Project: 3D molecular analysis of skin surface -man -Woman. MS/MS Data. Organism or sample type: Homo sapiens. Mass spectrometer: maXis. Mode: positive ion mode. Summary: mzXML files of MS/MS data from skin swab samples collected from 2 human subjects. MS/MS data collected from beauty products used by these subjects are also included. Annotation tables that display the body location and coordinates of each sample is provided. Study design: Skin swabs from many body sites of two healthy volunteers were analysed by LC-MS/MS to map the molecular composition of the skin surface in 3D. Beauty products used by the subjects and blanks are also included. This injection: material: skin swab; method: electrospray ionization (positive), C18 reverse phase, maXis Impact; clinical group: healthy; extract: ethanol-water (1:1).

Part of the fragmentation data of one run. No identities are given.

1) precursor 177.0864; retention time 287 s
#m/z	相対強度
94.915	66
119.052	26
153.020	59
156.069	100
158.003	76
159.004	42
159.074	15
159.122	76
175.125	50
175.153	68

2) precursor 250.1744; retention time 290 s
#m/z	相対強度
109.099	60
123.119	82
133.107	73
135.117	72
184.092	87
204.081	62
221.104	67
225.999	100
230.123	68

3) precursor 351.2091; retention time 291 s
#m/z	相対強度
124.995	52
163.167	34
172.130	38
173.113	44
189.029	37
189.095	16
214.090	56
216.927	44
239.116	37
239.144	27
240.982	42
249.148	51
272.173	39
289.191	41
293.175	39
305.221	53
317.091	44
318.364	8
321.158	41
322.076	38
323.080	13
331.227	57
332.272	65
333.204	42
335.223	66
340.147	53
349.155	100
349.196	86

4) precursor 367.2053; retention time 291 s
#m/z	相対強度
104.942	6
109.102	8
123.119	7
133.104	6
152.079	7
157.028	6
166.117	7
188.075	6
244.088	9
251.103	7
251.134	6
276.006	7
278.295	5
280.258	5
284.959	5
305.179	5
309.194	5
313.141	7
313.895	7
324.054	6
329.162	9
329.245	8
331.172	8
333.131	4
334.207	6
345.660	8
351.224	5
364.262	5
365.134	100
365.188	17
365.233	14
367.209	12

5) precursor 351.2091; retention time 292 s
#m/z	相対強度
105.120	7
179.106	15
199.026	19
207.146	18
210.130	13
217.074	16
247.207	13
253.142	14
266.146	13
275.209	19
312.050	5
332.217	16
349.199	59
351.213	100

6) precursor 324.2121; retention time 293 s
#m/z	相対強度
111.041	53
125.095	13
165.095	49
167.106	51
179.143	77
196.052	75
205.123	100
219.167	87
225.111	68
237.077	92
239.135	77
243.119	68
249.180	77
261.262	98
265.095	94
266.123	91
267.205	68
279.119	85
285.282	70
290.174	58
291.188	66
294.079	57
303.006	60
305.673	92
306.174	72
307.191	74
309.202	72
309.236	36
322.176	62
322.246	75

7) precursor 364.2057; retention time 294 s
#m/z	相対強度
97.925	62
119.082	84
139.111	48
159.184	90
178.095	60
187.993	50
191.119	65
227.056	64
235.097	64
242.904	64
249.072	65
259.174	38
269.150	53
278.792	47
289.180	62
299.306	71
307.149	95
317.217	81
338.202	62
342.174	71
345.248	55
347.233	50
349.287	52
350.185	100
352.849	57
362.200	57
362.230	55

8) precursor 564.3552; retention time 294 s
#m/z	相対強度
112.134	46
133.113	50
135.003	40
157.097	41
196.060	51
213.112	42
217.140	38
249.110	44
251.118	38
268.194	54
287.085	38
303.081	42
303.116	40
307.236	50
321.203	41
323.183	40
324.271	52
337.104	100
338.085	40
339.103	42
340.204	38
345.278	50
365.143	49
365.188	38
373.208	48
381.225	41
434.215	51
469.852	44
523.428	38
536.219	49
537.713	48
547.319	41
555.296	39
561.337	96
562.319	40
564.363	60

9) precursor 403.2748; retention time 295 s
#m/z	相対強度
134.068	24
155.175	4
194.103	26
215.066	22
223.093	26
226.215	100
227.224	22
228.227	11
243.071	20
248.137	7
260.120	35
266.154	32
267.051	18
270.222	25
270.247	25
301.127	18
308.022	19
315.150	29
326.152	21
339.181	25
346.222	18
372.071	30
385.266	26
395.205	21
396.694	30
401.180	21
401.270	19

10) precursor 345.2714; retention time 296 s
#m/z	相対強度
93.084	8
98.899	11
105.032	15
105.936	7
123.082	9
125.057	8
146.078	9
154.012	8
155.977	4
163.077	9
164.921	5
165.077	5
171.910	9
205.123	6
216.206	10
223.040	8
226.214	100
227.222	33
239.008	7
247.132	9
275.143	9
277.131	10
282.090	11
293.222	9
299.069	5
299.255	7
307.324	7
308.211	6
314.117	8
319.185	5
321.112	7
326.214	7
326.243	5
329.195	6
343.196	9
345.274	65

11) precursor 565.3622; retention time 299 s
#m/z	相対強度
145.063	43
160.126	32
185.095	53
189.051	32
236.823	57
251.090	50
266.145	29
279.059	32
287.181	43
291.130	31
293.093	50
296.994	33
309.138	42
329.061	37
331.738	32
335.220	42
337.103	90
339.119	40
340.146	34
341.238	45
350.007	30
363.210	35
365.206	29
367.250	37
373.017	50
382.168	29
406.680	34
438.191	29
451.202	30
487.683	43
533.625	32
546.343	39
557.862	35
563.273	29
563.348	100
565.366	30

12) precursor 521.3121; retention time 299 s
#m/z	相対強度
123.040	37
147.115	45
173.126	31
190.089	41
191.101	41
206.150	40
213.115	29
250.069	38
277.147	39
277.174	51
281.138	58
293.144	53
305.148	43
314.173	27
315.183	49
315.208	28
335.187	35
335.260	56
349.166	48
351.229	35
363.210	34
366.263	33
379.197	31
423.234	42
441.284	31
457.651	57
463.182	39
463.216	41
467.277	34
502.264	34
505.253	34
505.351	26
518.274	42
518.323	59
519.267	42
519.306	100
